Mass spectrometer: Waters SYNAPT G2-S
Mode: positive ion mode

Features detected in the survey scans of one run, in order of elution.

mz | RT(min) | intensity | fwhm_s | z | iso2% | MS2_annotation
251.126 | 3.85 | 5.6e3 | 17 | - | - |
407.132 | 3.85 | 5.2e3 | 17 | 1 | - |
137.060 | 3.85 | 3.6e3 | 20 | - | - |
342.227 | 3.91 | 1.4e4 | 12 | - | - |
185.115 | 3.91 | 1.0e4 | 17 | - | - |
273.076 | 3.91 | 4.6e3 | 13 | - | - |
361.140 | 3.91 | 3.9e3 | 17 | - | - |
311.146 | 3.99 | 8.3e3 | 15 | - | - |
265.105 | 4.11 | 1.3e4 | 32 | 1 | - |
227.059 | 4.11 | 1.1e4 | 12 | - | - |
161.060 | 4.11 | 1.1e4 | 24 | - | - |
211.094 | 4.11 | 1.0e4 | 12 | - | - |
326.196 | 4.11 | 8.8e3 | 20 | 1 | - |
399.162 | 4.11 | 6.4e3 | 20 | 1 | - |
333.131 | 4.11 | 4.1e3 | 32 | - | - |
133.065 | 4.11 | 3.8e3 | 15 | - | - |
451.193 | 4.18 | 6.1e3 | 16 | - | - |
473.199 | 4.18 | 4.6e3 | 28 | - | - |
397.146 | 4.24 | 6.1e3 | 28 | - | - |
409.147 | 4.24 | 3.8e3 | 17 | - | - |
293.147 | 4.32 | 1.1e6 | 13 | 1 | 1 |
130.050 | 4.32 | 1.0e5 | 13 | - | - |
254.139 | 4.32 | 6.7e4 | 17 | - | - |
129.066 | 4.32 | 5.2e4 | 13 | - | - |
147.077 | 4.32 | 5.0e4 | 13 | - | - |
125.096 | 4.32 | 3.6e4 | 13 | 1 | - |
309.120 | 4.32 | 2.6e4 | 17 | - | - |
253.155 | 4.32 | 1.5e4 | 17 | - | - |
315.129 | 4.32 | 1.2e4 | 12 | - | - |
276.121 | 4.32 | 1.1e4 | 20 | - | - |
267.120 | 4.32 | 6.9e3 | 21 | - | - |
369.152 | 4.38 | 1.5e6 | 17 | 1 | 2 |
271.165 | 4.38 | 5.6e5 | 13 | 1 | - |
311.149 | 4.38 | 2.2e5 | 17 | 1 | - | C16H23O6+
265.143 | 4.38 | 5.5e4 | 17 | - | - |
135.117 | 4.38 | 5.3e4 | 17 | 1 | - |
328.211 | 4.38 | 4.6e4 | 17 | 1 | - |
107.086 | 4.38 | 3.3e4 | 17 | 1 | - |
153.128 | 4.38 | 3.2e4 | 17 | - | - |
247.133 | 4.38 | 2.8e4 | 17 | - | - |
347.170 | 4.38 | 2.4e4 | 33 | - | - |
283.154 | 4.38 | 2.3e4 | 24 | - | - |
193.121 | 4.38 | 2.1e4 | 17 | - | - |
329.159 | 4.38 | 1.5e4 | 20 | - | - |
231.138 | 4.38 | 9.4e3 | 17 | - | - |
257.117 | 4.38 | 8.2e3 | 15 | - | - |
229.122 | 4.38 | 7.9e3 | 20 | - | - |
105.070 | 4.38 | 7.4e3 | 17 | - | - |
203.070 | 4.38 | 7.0e3 | 17 | - | - |
118.065 | 4.38 | 6.9e3 | 17 | - | - |
249.148 | 4.38 | 6.9e3 | 25 | - | - |
184.057 | 4.38 | 6.5e3 | 12 | - | - |
123.081 | 4.38 | 6.2e3 | 20 | - | - |
219.138 | 4.38 | 5.9e3 | 17 | - | - |
163.112 | 4.38 | 5.5e3 | 17 | - | - |
400.080 | 4.38 | 5.4e3 | 25 | - | - |
199.076 | 4.38 | 5.2e3 | 28 | - | - |
201.127 | 4.38 | 4.8e3 | 25 | - | - |
223.132 | 4.38 | 4.7e3 | 28 | - | - |
141.019 | 4.38 | 4.6e3 | 28 | - | - |
159.117 | 4.38 | 4.6e3 | 17 | - | - |
165.128 | 4.38 | 4.4e3 | 28 | - | - |
133.101 | 4.38 | 4.1e3 | 17 | - | - |
147.117 | 4.38 | 4.0e3 | 17 | - | - |
145.102 | 4.38 | 4.0e3 | 20 | - | - |
171.080 | 4.38 | 3.8e3 | 28 | - | - |
429.172 | 4.46 | 2.9e4 | 20 | 1 | - |
221.077 | 4.46 | 1.1e4 | 24 | - | - |
371.167 | 4.46 | 8.9e3 | 20 | - | - |
269.135 | 4.46 | 6.2e3 | 20 | - | - |
253.142 | 4.46 | 5.6e3 | 32 | - | - |
449.141 | 4.46 | 5.5e3 | 28 | - | - |
409.183 | 4.46 | 4.2e3 | 15 | - | - |
354.227 | 4.58 | 6.7e3 | 15 | - | - |
285.185 | 4.58 | 5.3e3 | 20 | - | - |
235.133 | 4.58 | 4.3e3 | 28 | - | - |
445.148 | 4.58 | 3.5e3 | 28 | - | - |
369.152 | 4.66 | 7.9e5 | 12 | 1 | - |
311.148 | 4.66 | 6.6e4 | 12 | - | - |
293.138 | 4.66 | 3.5e4 | 16 | 1 | - |
193.062 | 4.66 | 2.3e4 | 12 | - | - |
135.117 | 4.66 | 2.1e4 | 16 | - | - |
265.143 | 4.66 | 1.9e4 | 16 | - | - |
286.201 | 4.66 | 1.6e4 | 13 | 1 | - |
107.086 | 4.66 | 1.5e4 | 16 | - | - |
153.128 | 4.66 | 1.4e4 | 16 | - | - |
247.133 | 4.66 | 1.3e4 | 16 | - | - |
193.120 | 4.66 | 1.3e4 | 16 | - | - |
391.133 | 4.66 | 1.2e4 | 16 | - | - |
291.120 | 4.66 | 1.1e4 | 20 | - | - |
275.126 | 4.66 | 1.0e4 | 28 | - | - |
184.057 | 4.66 | 9.9e3 | 16 | - | - |
400.081 | 4.66 | 8.0e3 | 25 | - | - |
329.159 | 4.66 | 6.2e3 | 16 | - | - |
431.122 | 4.66 | 6.1e3 | 20 | 1 | - |
386.126 | 4.66 | 5.4e3 | 28 | - | - |
231.138 | 4.66 | 5.4e3 | 16 | - | - |
401.087 | 4.66 | 4.0e3 | 25 | - | - |
331.092 | 4.72 | 4.9e4 | 13 | 1 | - |
271.165 | 4.72 | 7.3e3 | 16 | - | - |
121.065 | 4.80 | 2.0e4 | 20 | - | - |
411.162 | 4.80 | 3.7e3 | 21 | - | - |
435.254 | 4.85 | 8.8e3 | 23 | - | - |
413.141 | 4.85 | 4.1e3 | 13 | - | - |
330.227 | 4.93 | 2.4e5 | 12 | - | - |
369.151 | 4.93 | 7.8e4 | 15 | 1 | - |
452.191 | 4.93 | 1.6e4 | 23 | - | - |
449.177 | 4.93 | 1.2e4 | 20 | - | - |
311.149 | 4.93 | 7.0e3 | 15 | - | - |
193.121 | 4.93 | 6.1e3 | 15 | - | - |
391.134 | 4.93 | 4.6e3 | 15 | - | - |
253.142 | 4.93 | 4.4e3 | 15 | - | - |
203.070 | 4.93 | 4.1e3 | 28 | - | - |
267.120 | 4.99 | 5.7e4 | 12 | - | - |
303.086 | 4.99 | 4.9e4 | 16 | 1 | - |
501.099 | 4.99 | 1.2e4 | 20 | 1 | - |
203.107 | 4.99 | 7.7e3 | 12 | - | - |
209.117 | 4.99 | 7.6e3 | 12 | - | - |
251.164 | 4.99 | 6.2e3 | 23 | - | - |
180.102 | 4.99 | 5.2e3 | 16 | - | - |
269.092 | 5.05 | 3.8e4 | 20 | - | - | C15H13N2O3+
385.146 | 5.05 | 4.5e3 | 36 | 1 | - |
325.068 | 5.05 | 4.4e3 | 25 | - | - |
286.201 | 5.26 | 3.3e6 | 13 | 1 | - |
227.128 | 5.26 | 1.1e5 | 13 | - | - |
308.183 | 5.26 | 2.0e4 | 16 | - | - |
249.109 | 5.26 | 1.9e4 | 13 | - | - |
149.023 | 5.26 | 5.5e3 | 23 | - | - |
297.167 | 5.26 | 4.8e3 | 16 | - | - |
235.169 | 5.26 | 4.5e3 | 21 | - | - |
223.094 | 5.32 | 3.6e3 | 45 | 1 | - |
363.104 | 5.40 | 6.5e4 | 20 | - | - |
199.021 | 5.40 | 6.9e3 | 15 | - | - |
393.146 | 5.40 | 4.2e3 | 32 | - | - |
407.130 | 5.40 | 3.7e3 | 16 | - | - |
170.060 | 5.46 | 1.1e5 | 25 | - | - |
463.157 | 5.46 | 6.3e4 | 12 | - | - | C21H28NaO10+
330.227 | 5.46 | 4.6e4 | 12 | - | - |
151.076 | 5.46 | 2.2e4 | 12 | - | - |
247.133 | 5.46 | 9.4e3 | 20 | - | - |
265.143 | 5.46 | 6.2e3 | 20 | - | - |
115.054 | 5.46 | 5.1e3 | 25 | - | - |
328.211 | 5.60 | 2.1e4 | 29 | - | - |
409.146 | 5.60 | 6.8e3 | 25 | 1 | - |
371.167 | 5.65 | 6.7e4 | 12 | - | - |
295.153 | 5.65 | 1.3e4 | 20 | - | - |
385.100 | 5.65 | 8.3e3 | 21 | - | - |
474.234 | 5.65 | 7.8e3 | 25 | - | - |
277.142 | 5.65 | 7.4e3 | 20 | - | - |
195.137 | 5.65 | 3.9e3 | 17 | - | - |
286.201 | 5.73 | 1.2e5 | 17 | 1 | - |
130.050 | 5.73 | 1.2e4 | 25 | - | - |
308.185 | 5.73 | 1.1e4 | 17 | - | - |
125.096 | 5.73 | 8.6e3 | 17 | - | - |
297.167 | 5.73 | 7.6e3 | 17 | - | - |
403.110 | 5.73 | 5.8e3 | 21 | - | - |
267.121 | 5.79 | 8.6e4 | 17 | - | - | C14H19O5+
207.101 | 5.79 | 1.3e4 | 17 | - | - |
425.177 | 5.79 | 1.2e4 | 12 | - | - |
249.111 | 5.79 | 1.0e4 | 17 | - | - |
486.232 | 5.79 | 7.8e3 | 17 | - | - |
189.090 | 5.79 | 5.2e3 | 58 | - | - |
191.107 | 5.79 | 5.2e3 | 17 | - | - |
163.148 | 5.79 | 5.2e3 | 25 | - | - |
203.106 | 5.79 | 4.5e3 | 41 | - | - |
209.117 | 5.79 | 4.4e3 | 20 | - | - |
422.183 | 5.79 | 4.1e3 | 20 | - | - |
338.139 | 5.79 | 4.1e3 | 21 | - | - |
221.116 | 5.79 | 3.4e3 | 37 | - | - |
365.192 | 5.87 | 4.7e4 | 16 | - | - |
565.260 | 5.93 | 7.6e4 | 29 | 1 | - |
469.203 | 5.93 | 4.8e4 | 20 | - | - |
450.175 | 5.93 | 4.8e4 | 21 | 1 | - |
313.216 | 5.93 | 4.2e4 | 24 | - | - |
301.216 | 5.93 | 1.9e4 | 32 | - | - |
298.201 | 5.93 | 1.3e4 | 17 | - | - |
372.237 | 5.93 | 1.1e4 | 17 | 1 | - |
283.205 | 5.93 | 1.0e4 | 25 | - | - |
235.169 | 5.93 | 6.5e3 | 17 | - | - |
293.172 | 5.93 | 6.3e3 | 25 | - | - |
411.199 | 5.93 | 5.1e3 | 25 | - | - |
223.096 | 5.93 | 5.0e3 | 12 | - | - |
180.102 | 5.93 | 4.9e3 | 20 | - | - |
467.188 | 5.93 | 4.8e3 | 29 | - | - |
432.187 | 5.93 | 4.7e3 | 16 | - | - |
137.060 | 5.93 | 4.1e3 | 34 | - | - |
407.163 | 5.93 | 3.8e3 | 29 | - | - |
330.227 | 5.99 | 8.4e5 | 12 | 1 | 2 |
356.242 | 5.99 | 6.0e4 | 16 | - | - |
369.151 | 5.99 | 1.6e4 | 17 | - | - |
151.075 | 5.99 | 1.2e4 | 24 | - | - |
293.136 | 5.99 | 8.0e3 | 16 | - | - |
435.160 | 5.99 | 7.0e3 | 16 | - | - |
165.090 | 5.99 | 6.9e3 | 16 | - | - |
454.208 | 5.99 | 6.3e3 | 12 | - | - |
201.127 | 5.99 | 6.0e3 | 16 | - | - |
247.132 | 5.99 | 5.5e3 | 16 | - | - |
352.210 | 5.99 | 4.3e3 | 32 | - | - |
253.143 | 6.07 | 3.1e4 | 17 | - | - |
314.221 | 6.07 | 2.9e4 | 25 | - | - |
501.229 | 6.07 | 2.1e4 | 21 | - | - |
455.187 | 6.07 | 1.3e4 | 17 | 1 | - |
385.146 | 6.07 | 1.0e4 | 21 | - | - |
453.208 | 6.07 | 5.2e3 | 32 | - | - |
275.125 | 6.07 | 4.4e3 | 21 | - | - |
217.123 | 6.07 | 3.5e3 | 36 | - | - |
433.145 | 6.07 | 3.5e3 | 21 | - | - |
464.190 | 6.13 | 1.1e6 | 12 | 1 | 3 | C23H30NO9+
145.065 | 6.13 | 1.0e5 | 22 | - | - |
251.128 | 6.13 | 9.8e4 | 25 | - | - |
288.159 | 6.13 | 9.0e4 | 24 | - | - |
347.221 | 6.13 | 6.4e4 | 22 | - | - |
486.172 | 6.13 | 3.5e4 | 29 | - | - |
329.211 | 6.13 | 3.2e4 | 41 | - | - |
413.177 | 6.13 | 2.4e4 | 17 | - | - |
115.055 | 6.13 | 2.2e4 | 17 | - | - |
308.185 | 6.13 | 1.7e4 | 13 | 1 | - |
402.284 | 6.13 | 1.5e4 | 17 | - | - |
507.257 | 6.13 | 1.4e4 | 24 | - | - |
157.050 | 6.13 | 1.4e4 | 21 | - | - |
203.070 | 6.13 | 1.4e4 | 29 | - | - |
349.236 | 6.13 | 1.2e4 | 21 | - | - |
525.267 | 6.13 | 1.1e4 | 29 | - | - |
131.086 | 6.13 | 9.6e3 | 25 | - | - |
117.070 | 6.13 | 9.1e3 | 17 | - | - |
269.189 | 6.13 | 6.9e3 | 33 | - | - |
105.070 | 6.13 | 4.8e3 | 62 | - | - |
119.086 | 6.13 | 4.4e3 | 75 | - | - |
300.217 | 6.21 | 8.4e5 | 13 | - | - |
475.246 | 6.21 | 6.2e5 | 25 | - | - |
457.204 | 6.21 | 2.3e5 | 13 | 1 | - |
223.169 | 6.21 | 3.0e4 | 17 | - | - |
205.159 | 6.21 | 1.5e4 | 13 | - | - |
302.221 | 6.21 | 1.4e4 | 25 | - | - |
281.172 | 6.21 | 9.8e3 | 25 | - | - |
399.200 | 6.21 | 9.7e3 | 22 | - | - |
139.112 | 6.21 | 9.4e3 | 13 | - | - |
455.224 | 6.21 | 7.3e3 | 12 | - | - |
381.189 | 6.21 | 6.9e3 | 21 | - | - |
187.148 | 6.21 | 6.6e3 | 21 | - | - |
478.170 | 6.21 | 6.3e3 | 17 | - | - |
291.119 | 6.21 | 5.9e3 | 17 | - | - |
334.200 | 6.21 | 5.6e3 | 29 | - | - |
107.086 | 6.21 | 3.7e3 | 55 | - | - |
274.143 | 6.28 | 2.0e5 | 25 | - | - |
563.245 | 6.28 | 4.3e4 | 17 | - | - |
411.162 | 6.28 | 2.8e4 | 13 | - | - |
490.263 | 6.28 | 2.5e4 | 12 | - | - |
318.209 | 6.28 | 2.2e4 | 21 | - | - |
365.231 | 6.28 | 9.4e3 | 38 | - | - |
360.273 | 6.28 | 9.2e3 | 46 | 1 | - |
235.131 | 6.28 | 9.0e3 | 17 | - | - |
195.137 | 6.28 | 4.6e3 | 29 | - | - |
217.031 | 6.28 | 3.7e3 | 55 | - | - |
310.201 | 6.36 | 4.2e6 | 25 | 1 | - |
358.258 | 6.36 | 6.0e4 | 16 | 1 | - |
412.284 | 6.36 | 3.1e4 | 16 | - | - |
430.294 | 6.36 | 2.6e4 | 24 | - | - |
121.102 | 6.36 | 2.4e4 | 24 | - | - |
271.205 | 6.36 | 2.0e4 | 33 | 1 | - |
253.195 | 6.36 | 2.0e4 | 16 | 1 | - |
365.120 | 6.36 | 1.7e4 | 24 | 1 | - |
149.096 | 6.36 | 1.6e4 | 24 | - | - |
272.130 | 6.36 | 1.5e4 | 29 | - | - |
252.131 | 6.36 | 1.3e4 | 25 | - | - |
505.240 | 6.36 | 1.0e4 | 34 | - | - |
123.117 | 6.36 | 6.8e3 | 50 | - | - |
167.107 | 6.36 | 6.2e3 | 33 | - | - |
133.101 | 6.36 | 5.0e3 | 63 | - | - |
289.179 | 6.36 | 3.7e3 | 41 | - | - |
201.054 | 6.42 | 3.9e4 | 17 | 1 | - |
332.242 | 6.42 | 1.4e4 | 26 | - | - |
398.253 | 6.42 | 1.0e4 | 17 | - | - |
204.087 | 6.42 | 9.1e3 | 17 | - | - |
130.050 | 6.42 | 7.2e3 | 21 | - | - |
151.112 | 6.42 | 4.7e3 | 50 | - | - |
336.216 | 6.48 | 4.0e5 | 21 | - | - |
367.136 | 6.48 | 8.0e4 | 16 | - | - |
476.190 | 6.48 | 3.3e4 | 38 | 1 | - |
287.200 | 6.48 | 2.3e4 | 21 | - | - |
413.177 | 6.48 | 2.2e4 | 16 | 1 | - |
354.227 | 6.48 | 1.9e4 | 24 | 1 | - |
199.021 | 6.48 | 1.7e4 | 16 | - | - |
277.142 | 6.48 | 1.1e4 | 16 | - | - |
319.162 | 6.48 | 6.7e3 | 21 | - | - |
549.265 | 6.48 | 6.2e3 | 26 | - | - |
165.091 | 6.48 | 5.3e3 | 16 | - | - |
147.117 | 6.48 | 5.3e3 | 41 | - | - |
349.198 | 6.48 | 4.5e3 | 21 | - | - |
481.203 | 6.48 | 4.0e3 | 38 | - | - |
247.169 | 6.48 | 3.7e3 | 33 | - | - |
303.236 | 6.56 | 4.1e5 | 17 | - | - |
356.243 | 6.56 | 1.8e5 | 17 | 1 | - | C19H34NO5+
330.227 | 6.56 | 8.8e4 | 21 | 1 | - |
302.175 | 6.56 | 2.1e4 | 21 | - | - |
529.261 | 6.56 | 1.6e4 | 17 | 1 | - |
478.205 | 6.56 | 1.5e4 | 16 | - | - |
153.128 | 6.56 | 1.5e4 | 45 | - | - |
314.175 | 6.56 | 1.3e4 | 29 | 1 | - |
400.269 | 6.56 | 1.2e4 | 17 | - | - |
135.117 | 6.56 | 1.0e4 | 17 | - | - |
177.091 | 6.56 | 7.8e3 | 26 | - | - |
255.210 | 6.56 | 6.1e3 | 29 | - | - |
275.163 | 6.56 | 5.2e3 | 22 | - | - |
277.216 | 6.56 | 4.0e3 | 21 | - | - |
135.081 | 6.56 | 3.9e3 | 26 | - | - |
159.117 | 6.56 | 3.5e3 | 67 | - | - |
430.294 | 6.62 | 3.3e4 | 22 | - | - |
253.143 | 6.62 | 2.0e4 | 29 | - | - |
355.263 | 6.62 | 1.4e4 | 21 | - | - |
163.076 | 6.62 | 9.2e3 | 46 | - | - |
439.193 | 6.62 | 9.1e3 | 26 | - | - |
465.172 | 6.62 | 8.4e3 | 17 | - | - |
353.156 | 6.62 | 6.2e3 | 17 | - | - |
231.138 | 6.62 | 4.5e3 | 17 | - | - |
483.218 | 6.62 | 4.4e3 | 29 | - | - |
233.116 | 6.62 | 3.7e3 | 46 | - | - |
263.163 | 6.62 | 3.6e3 | 33 | - | - |
344.243 | 6.70 | 2.5e4 | 17 | - | - |
279.158 | 6.70 | 1.6e4 | 17 | - | - |
295.151 | 6.70 | 1.6e4 | 21 | - | - |
204.087 | 6.70 | 1.5e4 | 17 | - | - |
191.106 | 6.70 | 7.3e3 | 34 | - | - |
189.164 | 6.70 | 5.3e3 | 17 | - | - |
360.218 | 6.70 | 4.7e3 | 17 | - | - |
193.122 | 6.70 | 4.3e3 | 17 | - | - |
299.200 | 6.70 | 3.8e3 | 62 | - | - |
149.133 | 6.70 | 3.5e3 | 38 | - | - |
314.233 | 6.76 | 2.4e6 | 13 | 1 | - |
255.159 | 6.76 | 9.2e4 | 13 | - | - |
355.172 | 6.76 | 1.8e4 | 17 | - | - |
451.193 | 6.76 | 1.4e4 | 26 | - | - |
384.273 | 6.76 | 1.3e4 | 17 | 1 | - |
217.159 | 6.76 | 7.6e3 | 17 | - | - |
300.159 | 6.76 | 7.5e3 | 38 | - | - |
326.233 | 6.76 | 7.1e3 | 17 | - | - |
521.198 | 6.76 | 5.2e3 | 12 | - | - |
512.188 | 6.76 | 5.2e3 | 33 | - | - |
322.141 | 6.76 | 5.0e3 | 21 | - | - |
175.112 | 6.76 | 4.8e3 | 33 | - | - |
443.188 | 6.76 | 4.5e3 | 26 | - | - |
358.258 | 6.84 | 3.1e6 | 12 | 1 | - |
257.157 | 6.84 | 6.8e4 | 16 | - | - |
453.172 | 6.84 | 5.0e4 | 16 | - | - |
237.149 | 6.84 | 4.9e4 | 16 | - | - |
357.278 | 6.84 | 3.9e4 | 16 | - | - |
169.104 | 6.84 | 2.6e4 | 41 | - | - |
591.312 | 6.84 | 2.5e4 | 32 | 1 | - |
321.167 | 6.84 | 1.5e4 | 16 | - | - |
413.177 | 6.84 | 1.4e4 | 24 | - | - |
219.174 | 6.84 | 7.9e3 | 21 | - | - |
339.267 | 6.84 | 4.2e3 | 16 | - | - |
414.299 | 6.91 | 3.0e4 | 21 | 1 | - |
382.258 | 6.91 | 2.2e4 | 17 | - | - |
179.143 | 6.91 | 2.0e4 | 17 | - | - |
161.133 | 6.91 | 1.6e4 | 12 | - | - |
137.133 | 6.91 | 1.5e4 | 12 | - | - |
441.209 | 6.91 | 6.6e3 | 29 | - | - |
412.283 | 6.91 | 6.5e3 | 25 | - | - |
432.309 | 6.91 | 6.3e3 | 34 | - | - |
437.176 | 6.91 | 5.6e3 | 38 | - | - |
391.208 | 6.91 | 5.6e3 | 17 | - | - |
415.193 | 6.96 | 1.8e5 | 12 | - | - |
251.128 | 6.96 | 4.1e4 | 12 | - | - |
344.188 | 6.96 | 2.0e4 | 29 | - | - |
233.190 | 6.96 | 1.8e4 | 29 | - | - |
369.151 | 6.96 | 1.6e4 | 17 | - | - |
239.162 | 6.96 | 1.4e4 | 12 | - | - |
485.235 | 6.96 | 1.3e4 | 32 | - | - |
435.198 | 6.96 | 1.1e4 | 21 | - | - |
529.293 | 6.96 | 7.1e3 | 12 | - | - |
261.110 | 6.96 | 5.7e3 | 21 | - | - |
511.250 | 6.96 | 4.9e3 | 16 | - | - |
340.248 | 7.05 | 6.9e4 | 17 | 1 | - |
255.211 | 7.05 | 4.8e4 | 17 | - | - |
489.244 | 7.05 | 2.0e4 | 20 | - | - |
273.221 | 7.05 | 1.7e4 | 25 | - | - |
393.151 | 7.05 | 1.3e4 | 17 | - | - |
437.213 | 7.05 | 1.2e4 | 17 | 1 | - |
251.164 | 7.05 | 5.5e3 | 20 | - | - |
427.158 | 7.05 | 4.8e3 | 12 | - | - |
301.215 | 7.05 | 3.9e3 | 34 | - | - |
449.252 | 7.05 | 3.6e3 | 17 | - | - |
479.274 | 7.11 | 6.3e3 | 17 | - | - |
163.148 | 7.11 | 4.5e3 | 17 | - | - |
555.309 | 7.19 | 2.9e4 | 22 | 1 | - |
513.266 | 7.19 | 2.0e4 | 24 | 1 | - |
384.274 | 7.19 | 1.5e4 | 20 | - | - |
279.232 | 7.19 | 6.4e3 | 20 | - | - |
443.224 | 7.19 | 4.3e3 | 17 | - | - |
342.264 | 7.24 | 2.1e4 | 17 | 1 | - |
470.287 | 7.24 | 7.2e3 | 25 | 1 | - |
366.263 | 7.24 | 3.7e3 | 12 | - | - |
416.315 | 7.38 | 4.5e4 | 17 | 1 | - |
485.267 | 7.38 | 1.9e4 | 12 | - | - |
479.274 | 7.38 | 9.3e3 | 12 | - | - |
288.290 | 7.44 | 5.2e4 | 15 | - | - |
493.276 | 7.52 | 4.1e3 | 13 | - | - |
268.263 | 7.91 | 1.8e4 | 36 | - | - |
359.240 | 8.12 | 2.1e4 | 13 | - | - |
